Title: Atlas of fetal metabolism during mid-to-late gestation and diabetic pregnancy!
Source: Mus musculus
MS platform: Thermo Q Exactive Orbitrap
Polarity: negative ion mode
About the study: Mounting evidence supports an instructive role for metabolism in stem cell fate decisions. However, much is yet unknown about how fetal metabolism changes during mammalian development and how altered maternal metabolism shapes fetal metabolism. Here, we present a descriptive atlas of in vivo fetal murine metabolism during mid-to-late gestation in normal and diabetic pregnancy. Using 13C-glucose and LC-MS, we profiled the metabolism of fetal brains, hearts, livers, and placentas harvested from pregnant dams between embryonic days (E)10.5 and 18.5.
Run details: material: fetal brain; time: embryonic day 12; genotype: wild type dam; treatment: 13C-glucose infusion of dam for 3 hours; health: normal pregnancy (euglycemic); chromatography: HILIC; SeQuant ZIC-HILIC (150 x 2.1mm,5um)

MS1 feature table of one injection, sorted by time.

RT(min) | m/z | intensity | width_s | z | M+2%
1.96 | 218.047 | 1.9e5 | 11 | - | -
1.96 | 178.049 | 1.8e5 | 8 | - | -
1.96 | 199.095 | 1.8e5 | 14 | - | -
1.96 | 183.100 | 1.5e5 | 17 | - | -
1.96 | 189.111 | 1.4e5 | 14 | - | -
1.96 | 169.085 | 1.3e5 | 39 | - | -
1.96 | 238.125 | 1.3e5 | 64 | - | -
1.96 | 482.752 | 1.2e5 | 26 | - | -
1.96 | 175.095 | 1.1e5 | 14 | - | -
1.96 | 257.137 | 7.2e4 | 20 | - | -
2.01 | 228.122 | 2.2e5 | 8 | - | -
2.01 | 685.429 | 1.9e5 | 8 | - | -
2.01 | 276.070 | 1.9e5 | 8 | - | -
2.01 | 258.133 | 1.9e5 | 8 | - | -
2.01 | 283.116 | 1.8e5 | 8 | - | -
2.01 | 173.080 | 1.7e5 | 17 | - | -
2.01 | 187.095 | 1.6e5 | 39 | - | -
2.01 | 140.069 | 1.5e5 | 36 | - | -
2.01 | 226.106 | 1.4e5 | 11 | - | -
2.01 | 241.142 | 1.4e5 | 8 | - | -
2.01 | 185.080 | 1.4e5 | 20 | - | -
2.01 | 274.164 | 1.3e5 | 11 | - | -
2.01 | 201.111 | 1.2e5 | 17 | - | -
2.01 | 203.090 | 1.1e5 | 8 | - | -
2.01 | 201.075 | 6.5e4 | 42 | - | -
2.05 | 182.988 | 7.8e4 | 42 | - | -
2.05 | 151.038 | 6.4e4 | 27 | - | -
2.10 | 188.091 | 1.8e5 | 43 | - | -
2.10 | 184.059 | 8.4e4 | 56 | - | -
2.10 | 806.585 | 4.6e4 | 15 | - | -
2.15 | 246.132 | 4.8e4 | 43 | - | -
2.15 | 182.978 | 4.0e4 | 15 | - | -
2.15 | 229.142 | 3.8e4 | 69 | - | -
2.15 | 739.505 | 3.5e4 | 24 | - | -
2.15 | 215.054 | 3.5e4 | 31 | - | -
2.15 | 208.059 | 3.0e4 | 44 | - | -
2.20 | 214.986 | 9.6e4 | 19 | - | -
2.20 | 665.296 | 9.0e4 | 22 | - | -
2.20 | 206.020 | 7.0e4 | 15 | - | -
2.20 | 139.005 | 4.8e4 | 85 | - | -
2.20 | 255.189 | 3.4e4 | 25 | - | -
2.20 | 126.000 | 3.0e4 | 25 | - | -
2.20 | 164.033 | 2.4e4 | 22 | - | -
2.25 | 149.026 | 4.3e4 | 31 | - | -
2.25 | 245.094 | 3.0e4 | 41 | - | -
2.30 | 121.035 | 1.5e5 | 38 | - | -
2.30 | 206.137 | 9.2e4 | 38 | - | -
2.30 | 182.937 | 7.8e4 | 31 | - | -
2.30 | 156.064 | 4.6e4 | 155 | - | -
2.30 | 103.074 | 3.8e4 | 28 | - | -
2.30 | 189.074 | 3.4e4 | 56 | - | -
2.35 | 170.995 | 2.0e5 | 154 | - | -
2.35 | 77.038 | 1.8e5 | 35 | - | -
2.35 | 296.080 | 1.3e5 | 38 | - | -
2.35 | 182.953 | 7.2e4 | 38 | - | -
2.35 | 170.099 | 6.3e4 | 59 | - | -
2.35 | 93.033 | 5.6e4 | 66 | - | -
2.35 | 118.039 | 3.1e4 | 19 | - | -
2.35 | 171.112 | 2.9e4 | 31 | - | -
2.41 | 176.036 | 2.0e5 | 41 | 1 | -
2.41 | 121.062 | 1.9e5 | 13 | - | -
2.41 | 121.021 | 1.6e5 | 31 | - | -
2.41 | 232.117 | 5.1e4 | 50 | - | -
2.41 | 99.007 | 5.0e4 | 50 | - | -
2.41 | 173.033 | 4.0e4 | 35 | - | -
2.46 | 188.984 | 2.0e5 | 16 | - | -
2.46 | 121.009 | 1.8e5 | 16 | - | -
2.46 | 154.996 | 7.0e4 | 16 | - | -
2.46 | 126.037 | 5.5e4 | 28 | - | -
2.46 | 146.026 | 4.2e4 | 41 | - | -
2.46 | 231.133 | 3.0e4 | 44 | - | -
2.46 | 120.999 | 2.3e4 | 28 | - | -
2.46 | 108.020 | 2.0e4 | 25 | - | -
2.51 | 241.081 | 9.7e4 | 35 | 1 | -
2.51 | 130.929 | 7.5e4 | 25 | - | -
2.51 | 123.900 | 5.8e4 | 35 | - | -
2.51 | 132.866 | 4.1e4 | 19 | - | -
2.51 | 126.054 | 2.8e4 | 66 | - | -
2.57 | 277.057 | 3.8e4 | 19 | - | -
2.57 | 293.174 | 3.1e4 | 165 | - | -
2.57 | 152.033 | 2.6e4 | 159 | - | -
2.57 | 116.932 | 2.3e4 | 38 | - | -
2.57 | 260.127 | 2.1e4 | 140 | - | -
2.57 | 125.898 | 2.0e4 | 51 | - | -
2.57 | 295.080 | 1.7e4 | 25 | - | -
2.62 | 242.981 | 1.5e5 | 38 | - | -
2.62 | 115.001 | 9.5e4 | 22 | - | -
2.62 | 237.089 | 9.1e4 | 86 | - | -
2.62 | 197.021 | 5.9e4 | 32 | - | -
2.62 | 105.934 | 4.2e4 | 35 | - | -
2.62 | 132.927 | 3.2e4 | 35 | - | -
2.62 | 240.141 | 1.7e4 | 80 | - | -
2.62 | 178.016 | 1.7e4 | 22 | - | -
2.67 | 121.037 | 2.0e5 | 38 | - | -
2.67 | 151.049 | 9.2e4 | 28 | - | -
2.67 | 361.043 | 4.8e4 | 47 | - | -
2.67 | 182.929 | 3.0e4 | 48 | - | -
2.67 | 208.093 | 3.0e4 | 44 | - | -
2.67 | 182.980 | 2.7e4 | 19 | - | -
2.67 | 119.023 | 1.9e4 | 28 | - | -
2.72 | 182.970 | 7.0e4 | 108 | - | -
2.72 | 188.054 | 4.3e4 | 92 | - | -
2.72 | 161.080 | 2.5e4 | 41 | - | -
2.72 | 227.127 | 1.9e4 | 16 | - | -
2.78 | 121.019 | 1.8e5 | 22 | - | -
2.78 | 138.054 | 1.5e5 | 41 | - | -
2.78 | 177.021 | 8.6e4 | 32 | - | -
2.78 | 144.064 | 5.9e4 | 105 | - | -
2.78 | 137.033 | 5.7e4 | 54 | - | -
2.78 | 151.005 | 4.8e4 | 29 | - | -
2.78 | 182.946 | 3.7e4 | 25 | - | -
2.78 | 217.117 | 3.4e4 | 47 | - | -
2.78 | 145.023 | 3.4e4 | 31 | - | -
2.78 | 290.027 | 3.2e4 | 115 | - | -
2.78 | 211.035 | 2.5e4 | 32 | - | -
2.78 | 357.059 | 2.4e4 | 25 | - | -
2.78 | 178.024 | 2.3e4 | 22 | - | -
2.78 | 187.106 | 2.2e4 | 57 | - | -
2.78 | 127.038 | 2.2e4 | 86 | - | -
2.78 | 144.010 | 1.9e4 | 41 | - | -
2.78 | 127.013 | 1.8e4 | 89 | - | -
2.78 | 463.191 | 1.6e4 | 63 | - | -
2.83 | 172.096 | 1.8e5 | 51 | - | -
2.83 | 136.013 | 3.5e4 | 28 | - | -
2.83 | 188.000 | 2.9e4 | 16 | - | -
2.83 | 233.101 | 2.9e4 | 238 | - | -
2.83 | 210.078 | 2.6e4 | 235 | - | -
2.83 | 196.017 | 2.1e4 | 22 | - | -
2.83 | 100.021 | 2.0e4 | 41 | - | -
2.83 | 80.010 | 1.6e4 | 131 | - | -
2.83 | 191.090 | 1.4e4 | 16 | - | -
2.88 | 115.002 | 1.0e5 | 22 | - | -
2.88 | 192.031 | 6.3e4 | 44 | - | -
2.88 | 199.059 | 5.4e4 | 25 | - | -
2.88 | 155.069 | 5.1e4 | 22 | - | -
2.88 | 201.086 | 2.3e4 | 54 | - | -
2.93 | 182.934 | 8.1e4 | 38 | - | -
2.93 | 158.044 | 5.6e4 | 44 | - | -
2.93 | 292.138 | 4.2e4 | 51 | - | -
2.93 | 119.069 | 3.7e4 | 28 | - | -
2.93 | 135.028 | 3.5e4 | 76 | - | -
2.93 | 397.170 | 3.3e4 | 25 | - | -
2.93 | 162.021 | 3.1e4 | 35 | - | -
2.93 | 166.028 | 2.9e4 | 108 | - | -
2.93 | 243.133 | 2.8e4 | 115 | - | -
2.93 | 445.074 | 2.3e4 | 22 | - | -
2.93 | 215.102 | 1.9e4 | 54 | - | -
2.93 | 182.948 | 1.9e4 | 35 | - | -
2.93 | 188.154 | 1.7e4 | 35 | - | -
2.93 | 261.053 | 1.6e4 | 32 | - | -
2.93 | 168.064 | 1.5e4 | 19 | - | -
2.93 | 114.067 | 1.2e4 | 22 | - | -
2.99 | 138.017 | 8.1e4 | 44 | - | -
2.99 | 290.061 | 6.5e4 | 29 | - | -
2.99 | 160.096 | 5.2e4 | 51 | - | -
2.99 | 186.148 | 4.9e4 | 48 | - | -
2.99 | 263.042 | 4.8e4 | 22 | - | -
2.99 | 223.074 | 4.4e4 | 41 | - | -
2.99 | 184.950 | 2.4e4 | 67 | - | -
2.99 | 704.387 | 2.3e4 | 35 | - | -
2.99 | 252.085 | 2.1e4 | 45 | - | -
2.99 | 281.087 | 2.0e4 | 29 | - | -
2.99 | 100.038 | 1.9e4 | 67 | - | -
2.99 | 465.195 | 1.7e4 | 25 | - | -
3.04 | 204.064 | 1.9e5 | 35 | 1 | -
3.04 | 227.065 | 1.9e5 | 32 | 1 | 13
3.04 | 136.997 | 1.7e5 | 22 | - | -
3.04 | 462.188 | 6.8e4 | 101 | - | -
3.04 | 255.087 | 3.7e4 | 51 | - | -
3.04 | 137.938 | 3.6e4 | 260 | - | -
3.04 | 113.033 | 3.3e4 | 38 | - | -
3.04 | 224.066 | 2.1e4 | 38 | - | -
3.04 | 198.039 | 2.0e4 | 32 | - | -
3.04 | 376.119 | 1.6e4 | 45 | - | -
3.04 | 265.039 | 1.4e4 | 22 | - | -
3.04 | 438.152 | 1.4e4 | 22 | - | -
3.04 | 309.110 | 1.3e4 | 29 | - | -
3.09 | 446.174 | 1.5e5 | 32 | 1 | 14
3.09 | 163.069 | 9.0e4 | 44 | 1 | -
3.09 | 182.955 | 6.1e4 | 73 | - | -
3.09 | 218.135 | 4.5e4 | 44 | - | -
3.09 | 89.050 | 3.2e4 | 48 | - | -
3.09 | 207.064 | 1.7e4 | 32 | - | -
3.09 | 249.047 | 1.7e4 | 29 | - | -
3.09 | 298.131 | 1.5e4 | 35 | - | -
3.09 | 449.184 | 1.4e4 | 19 | - | -
3.15 | 259.012 | 4.8e4 | 45 | - | -
3.15 | 186.038 | 4.8e4 | 38 | - | -
3.15 | 218.138 | 4.2e4 | 51 | - | -
3.15 | 218.069 | 3.7e4 | 44 | - | -
3.15 | 254.078 | 3.6e4 | 41 | - | -
3.15 | 136.989 | 1.9e4 | 64 | - | -
3.15 | 166.079 | 1.5e4 | 16 | - | -
3.19 | 429.187 | 6.7e4 | 48 | 1 | -
3.19 | 322.074 | 6.4e4 | 51 | - | -
3.19 | 112.038 | 3.2e4 | 134 | - | -
3.19 | 146.080 | 3.2e4 | 54 | - | -
3.19 | 218.110 | 2.9e4 | 44 | - | -
3.19 | 111.007 | 2.8e4 | 54 | - | -
3.19 | 162.066 | 2.8e4 | 90 | - | -
